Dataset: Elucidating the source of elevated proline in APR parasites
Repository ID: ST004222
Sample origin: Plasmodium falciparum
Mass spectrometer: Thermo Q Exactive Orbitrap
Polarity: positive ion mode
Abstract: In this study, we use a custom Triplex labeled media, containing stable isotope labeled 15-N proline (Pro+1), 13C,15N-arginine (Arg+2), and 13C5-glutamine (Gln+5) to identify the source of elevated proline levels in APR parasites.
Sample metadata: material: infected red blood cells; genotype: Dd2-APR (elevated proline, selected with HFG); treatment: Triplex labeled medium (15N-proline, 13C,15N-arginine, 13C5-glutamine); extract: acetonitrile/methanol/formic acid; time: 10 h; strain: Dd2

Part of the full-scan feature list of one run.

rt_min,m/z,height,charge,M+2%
1.84,343.129,2.5e5,-,-
1.84,419.146,2.3e5,-,-
1.84,270.280,2.3e5,-,-
1.84,192.139,8.5e5,1,-
1.84,595.256,3.0e5,1,-
1.84,364.343,2.5e5,-,-
1.84,378.358,2.2e5,-,-
1.85,267.113,4.5e5,-,-
1.85,347.316,3.5e5,1,-
1.85,350.327,2.7e5,-,-
1.85,429.192,2.4e5,-,-
1.85,593.599,5.0e5,1,-
1.85,369.080,1.9e5,-,-
1.86,284.295,7.6e5,-,-
1.86,333.300,6.3e5,1,-
1.86,151.097,3.8e5,-,-
1.86,327.134,2.3e5,-,-
1.86,477.154,1.9e5,-,-
1.86,282.280,1.2e6,1,-
1.86,354.337,1.0e6,1,-
1.86,318.087,9.3e5,-,-
1.86,587.549,5.9e5,1,-
1.86,627.246,3.9e5,-,-
1.86,184.097,2.0e5,-,-
1.87,228.233,6.7e5,-,-
1.87,149.060,6.1e5,-,-
1.87,559.518,5.1e5,1,-
1.87,256.264,4.8e5,-,-
1.87,336.311,2.9e5,-,-
1.87,233.079,2.7e5,-,-
1.87,249.206,2.4e5,-,-
1.87,319.285,8.7e5,1,-
1.87,551.552,5.4e5,1,-
1.87,414.322,4.1e5,-,-
1.87,383.280,2.0e5,-,-
1.87,319.091,1.8e5,-,-
1.88,631.277,9.4e5,1,-
1.88,172.170,9.2e5,-,-
1.88,673.288,9.2e5,1,-
1.88,703.298,6.3e5,1,-
